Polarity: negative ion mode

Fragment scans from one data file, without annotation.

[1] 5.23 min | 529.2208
[529.2209, 100]

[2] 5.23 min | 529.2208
[493.2444, 25]  [529.2209, 100]

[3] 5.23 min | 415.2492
[415.2493, 100]

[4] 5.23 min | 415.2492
[117.0196, 11]  [150.0688, 10]  [194.0587, 56]  [271.1343, 11]  [283.1704, 4]  [327.1604, 5]  [371.2624, 6]  [415.2548, 100]

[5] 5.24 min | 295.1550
[295.1550, 100]

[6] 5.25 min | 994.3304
[80.9650, 10]  [406.9615, 13]  [426.9677, 100]

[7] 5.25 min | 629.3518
[61.9881, 100]  [566.3572, 3]  [629.3527, 25]

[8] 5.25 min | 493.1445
[117.0194, 12]  [182.0585, 9]  [289.2169, 10]  [317.2126, 15]  [333.2082, 7]  [347.1864, 28]  [361.1967, 6]  [375.1788, 18]  [389.2357, 8]  [393.2280, 5]  [405.2285, 43]  [417.2282, 4]  [433.2235, 52]  [447.2390, 16]  [449.2563, 5]  [461.2187, 59]  [465.2499, 100]  [475.2351, 4]

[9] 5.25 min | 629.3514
[357.1709, 100]  [358.1741, 22]  [401.1606, 46]  [402.1639, 11]  [423.1425, 7]  [456.3078, 42]  [457.3113, 11]  [566.3555, 15]  [567.3586, 5]  [602.3326, 81]  [603.3357, 27]  [604.3300, 26]  [605.3331, 9]  [612.3615, 15]  [612.3975, 16]  [613.3645, 5]  [613.4009, 5]  [629.3514, 16]

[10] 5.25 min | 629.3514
[61.9880, 100]  [566.3566, 4]  [629.3524, 27]

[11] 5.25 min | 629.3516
[61.9881, 100]

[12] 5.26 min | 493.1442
[401.1606, 94]  [402.1639, 22]  [403.1656, 3]  [465.2048, 26]  [466.2083, 8]  [467.2012, 8]  [491.1477, 100]  [493.1442, 28]

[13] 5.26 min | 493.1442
[71.0137, 4]  [117.0193, 16]  [182.0585, 10]  [231.1755, 5]  [289.2172, 12]  [317.2121, 17]  [333.2079, 7]  [347.1862, 31]  [361.1945, 6]  [361.2480, 5]  [375.1786, 21]  [389.2353, 7]  [393.2279, 4]  [405.2281, 50]  [433.2233, 55]  [447.2389, 14]  [461.2183, 61]  [465.2495, 100]

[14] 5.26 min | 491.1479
[87.0089, 46]  [445.2236, 100]

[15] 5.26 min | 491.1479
[59.0135, 80]  [445.2234, 100]  [491.1465, 71]

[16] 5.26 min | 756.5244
[756.5245, 100]

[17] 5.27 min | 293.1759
[249.1863, 76]  [293.1770, 100]

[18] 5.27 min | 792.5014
[792.5015, 100]

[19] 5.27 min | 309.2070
[309.2071, 100]

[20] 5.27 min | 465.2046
[152.9955, 14]  [169.0507, 27]  [347.1860, 15]  [405.2284, 21]  [433.2238, 22]  [465.2016, 100]

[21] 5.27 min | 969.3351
[969.3350, 100]

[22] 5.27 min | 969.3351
[79.9573, 3]  [80.9651, 12]  [406.9617, 16]  [426.9677, 100]  [969.3361, 9]

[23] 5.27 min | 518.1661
[61.9880, 100]  [293.2122, 19]

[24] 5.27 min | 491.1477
[59.0135, 7]  [87.0086, 3]  [423.1443, 5]  [445.2238, 6]  [491.1472, 100]

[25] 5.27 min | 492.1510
[309.2071, 94]  [310.2103, 16]  [465.2048, 94]  [466.2083, 28]  [467.2012, 31]  [468.2046, 8]  [492.1511, 100]

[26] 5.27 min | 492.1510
[446.2265, 51]  [456.1744, 27]  [492.1506, 100]

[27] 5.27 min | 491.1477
[309.2071, 25]  [310.2103, 4]  [401.1606, 94]  [402.1639, 22]  [403.1656, 3]  [465.2048, 26]  [466.2083, 8]  [467.2012, 8]  [491.1477, 100]

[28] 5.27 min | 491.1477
[413.1971, 63]  [431.2037, 10]  [445.2264, 19]  [447.2385, 29]  [455.1707, 25]  [491.1489, 100]

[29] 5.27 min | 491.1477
[445.2237, 18]  [491.1468, 100]

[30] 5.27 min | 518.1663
[293.1758, 8]  [401.1606, 94]  [402.1639, 22]  [403.1656, 3]  [429.2285, 35]  [430.2316, 10]  [465.2048, 26]  [466.2083, 8]  [467.2012, 8]  [491.1477, 100]  [492.1511, 27]  [493.1442, 28]  [494.1479, 9]  [518.1664, 18]
